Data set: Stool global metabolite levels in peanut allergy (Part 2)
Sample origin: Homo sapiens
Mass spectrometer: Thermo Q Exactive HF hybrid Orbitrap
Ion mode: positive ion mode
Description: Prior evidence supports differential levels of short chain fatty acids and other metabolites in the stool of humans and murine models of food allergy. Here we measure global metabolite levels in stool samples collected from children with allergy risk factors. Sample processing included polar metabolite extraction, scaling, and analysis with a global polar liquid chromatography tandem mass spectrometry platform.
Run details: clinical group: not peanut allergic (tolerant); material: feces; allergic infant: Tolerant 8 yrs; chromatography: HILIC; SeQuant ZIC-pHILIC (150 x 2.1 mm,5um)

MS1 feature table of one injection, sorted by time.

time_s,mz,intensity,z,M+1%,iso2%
535,90.0557,1.7e5,-,-,-
535,146.9808,1.5e5,-,-,-
535,217.0696,1.5e5,-,-,-
535,216.1240,1.5e5,-,-,-
535,327.1681,1.5e5,-,-,-
535,370.1871,1.0e5,-,-,-
536,273.1454,5.5e5,-,-,-
536,225.0877,4.9e5,-,-,-
536,200.1030,3.0e5,-,-,-
536,244.1190,3.0e5,-,-,-
536,215.1033,2.6e5,-,-,-
536,357.1635,2.4e5,-,-,-
536,239.1015,1.8e5,-,-,-
536,328.1517,1.7e5,-,-,-
536,130.4393,1.6e5,-,-,-
536,224.0909,1.6e5,-,-,-
536,331.2322,1.5e5,-,-,-
536,249.1458,1.5e5,-,-,-
536,277.1383,1.3e5,-,-,-
536,271.1276,1.3e5,-,-,-
536,214.0832,1.2e5,-,-,-
536,240.1237,1.0e5,-,-,-
536,214.0699,1.0e5,-,-,-
537,147.0768,6.0e5,-,-,-
537,225.0860,4.5e5,-,-,-
537,171.1132,4.2e5,-,-,-
537,244.1169,3.9e5,-,-,-
537,204.0868,3.6e5,-,-,-
537,261.1432,3.2e5,-,-,-
537,184.0716,3.1e5,-,-,-
537,288.2042,3.0e5,-,-,-
537,472.2835,2.5e5,1,35,-
537,306.1642,2.4e5,-,-,-
537,328.1485,2.4e5,-,-,-
537,330.1179,2.3e5,-,-,-
537,357.1673,2.3e5,-,-,-
537,286.1272,2.1e5,-,-,-
537,382.1686,2.0e5,-,-,-
537,130.1015,2.0e5,-,-,-
537,88.0763,1.6e5,-,-,-
537,240.0875,1.2e5,-,-,-
537,368.1566,1.2e5,-,-,-
537,233.1489,1.0e5,-,-,-
537,243.0970,1.0e5,-,-,-
539,175.1081,6.8e5,-,-,-
539,242.1022,6.0e5,1,12,-
539,399.1753,1.1e5,-,-,-
540,184.0723,3.4e5,-,-,-
540,288.2016,3.2e5,-,-,-
540,129.7344,2.4e5,3,34,-
540,302.1360,2.1e5,-,-,-
540,192.0868,2.1e5,-,-,-
540,341.1718,1.8e5,-,-,-
540,207.1060,1.8e5,-,-,-
540,288.1062,1.6e5,-,-,-
540,354.2837,1.4e5,-,-,-
540,249.1435,1.3e5,-,-,-
540,263.1092,1.3e5,-,-,-
540,351.1751,1.3e5,-,-,-
540,271.1300,1.3e5,-,-,-
540,129.7620,1.2e5,-,-,-
540,229.1194,1.1e5,-,-,-
540,130.4123,1.1e5,-,-,-
540,230.1654,1.0e5,-,-,-
540,202.2278,1.0e5,-,-,-
540,249.1249,1.0e5,-,-,-
541,131.0838,6.0e5,-,-,-
541,273.1431,4.4e5,1,18,-
541,86.0606,2.8e5,-,-,-
541,302.1330,2.4e5,-,-,-
541,404.1507,1.6e5,-,-,-
541,239.1036,1.6e5,-,-,-
541,163.1331,1.4e5,-,-,-
541,234.0761,1.4e5,-,-,-
541,208.0270,1.3e5,-,-,-
541,238.1289,1.2e5,-,-,-
541,341.1757,1.1e5,-,-,-
541,190.1274,1.1e5,-,-,-
543,123.0406,2.7e5,-,-,-
543,238.1296,1.3e5,-,-,-
544,146.0813,5.0e5,-,-,-
544,130.0711,2.1e5,-,-,-
544,130.0326,2.0e5,-,-,-
544,147.0769,2.0e5,-,-,-
544,129.7355,1.3e5,-,-,-
544,127.1232,1.1e5,-,-,-
545,251.1013,1.9e5,-,-,-
545,198.1971,1.7e5,-,-,-
545,299.1615,1.6e5,-,-,-
545,172.1082,1.3e5,-,-,-
545,190.1439,1.2e5,-,-,-
545,114.0666,1.1e5,-,-,-
547,222.1338,6.8e5,1,16,-
547,77.0919,5.9e5,-,-,-
547,180.0696,2.7e5,-,-,-
547,218.0453,2.7e5,-,-,-
547,144.1023,2.6e5,-,-,-
547,492.2176,2.4e5,-,-,-
547,185.0640,1.8e5,-,-,-
547,195.0772,1.4e5,-,-,-
547,240.0849,1.4e5,-,-,-
547,159.1132,1.3e5,-,-,-
547,152.1283,1.2e5,-,-,-
547,295.1273,1.1e5,-,-,-
547,135.0168,9.9e4,-,-,-
548,260.1252,3.4e5,-,-,-
548,299.1587,2.0e5,-,-,-
548,272.1353,1.1e5,-,-,-
548,233.1507,1.0e5,-,-,-
548,227.1029,1.0e5,-,-,-
550,304.1402,5.6e5,-,-,-
550,304.1376,4.7e5,-,-,-
550,144.9825,4.1e5,-,-,-
550,256.1166,3.3e5,-,-,-
550,492.2231,2.7e5,-,-,-
550,363.1390,2.4e5,-,-,-
550,252.1088,1.7e5,-,-,-
550,251.1037,1.7e5,-,-,-
550,164.0673,1.6e5,-,-,-
550,123.0970,1.6e5,-,-,-
550,198.1957,1.5e5,-,-,-
550,90.0920,1.3e5,-,-,-
550,186.0768,1.1e5,-,-,-
550,199.0966,1.1e5,-,-,-
550,130.0505,1.1e5,-,-,-
550,170.0817,1.0e5,-,-,-
551,162.0555,4.5e5,-,-,-
551,208.1185,2.6e5,-,-,-
551,363.1427,2.2e5,-,-,-
551,208.0281,2.1e5,-,-,-
551,203.1034,1.7e5,-,-,-
551,266.1245,1.6e5,-,-,-
551,317.1409,1.5e5,-,-,-
551,187.1084,1.5e5,-,-,-
551,205.0827,1.2e5,-,-,-
551,364.2582,1.1e5,-,-,-
551,208.6347,1.0e5,-,-,-
552,224.0557,6.6e5,-,-,-
552,172.0969,2.7e5,-,-,-
552,103.1236,1.4e5,-,-,-
552,240.0857,1.1e5,-,-,-
554,222.1343,4.7e5,-,-,-
554,130.1129,4.2e5,-,-,-
554,204.1226,4.1e5,-,-,-
554,254.1034,4.0e5,-,-,-
554,260.1228,4.0e5,-,-,-
554,213.0990,3.4e5,-,-,-
554,204.0872,3.2e5,-,-,-
554,275.1249,3.1e5,-,-,-
554,218.0432,2.9e5,-,-,-
554,118.0630,2.6e5,-,-,-
554,211.0712,2.2e5,-,-,-
554,123.0407,2.2e5,-,-,-
554,214.0914,2.1e5,-,-,-
554,218.1567,2.0e5,-,-,-
554,214.1083,1.8e5,-,-,-
554,266.1220,1.6e5,-,-,-
554,241.1280,1.6e5,-,-,-
554,205.0813,1.4e5,-,-,-
554,314.0829,1.3e5,-,-,-
554,264.1088,1.2e5,-,-,-
555,254.1012,3.6e5,-,-,-
555,220.1535,2.6e5,-,-,-
555,275.1222,2.5e5,-,-,-
555,252.1062,1.8e5,-,-,-
555,292.1376,1.3e5,-,-,-
555,260.1955,1.2e5,-,-,-
556,216.0985,3.8e5,1,9,-
558,279.0997,5.5e5,1,21,-
558,204.1237,5.2e5,-,-,-
558,312.1665,4.6e5,1,17,-
558,312.1636,4.4e5,1,18,-
558,220.1551,3.6e5,-,-,-
558,211.0723,2.8e5,-,-,-
558,164.0745,2.6e5,-,-,-
558,210.1134,2.4e5,-,-,-
558,130.0603,2.3e5,-,-,-
558,172.0974,1.6e5,-,-,-
558,185.0643,1.4e5,-,-,-
558,285.1570,1.4e5,-,-,-
558,217.1081,1.2e5,-,-,-
558,152.0710,1.1e5,-,-,-
559,135.1019,5.1e5,-,-,-
559,228.0316,3.6e5,-,-,-
559,171.1132,3.3e5,-,-,-
559,262.1298,3.0e5,-,-,-
559,326.1460,2.8e5,-,-,-
559,180.0871,2.8e5,-,-,-
559,168.0660,2.4e5,-,-,-
559,257.1118,2.1e5,-,-,-
559,241.1305,1.9e5,-,-,-
559,133.5846,1.8e5,-,-,-
559,225.0944,1.7e5,-,-,-
559,225.1224,1.7e5,-,-,-
559,281.1483,1.5e5,-,-,-
559,264.1063,1.5e5,-,-,-
559,199.0722,1.4e5,-,-,-
559,209.1287,1.3e5,-,-,-
559,357.1746,1.3e5,-,-,-
559,159.0769,1.2e5,-,-,-
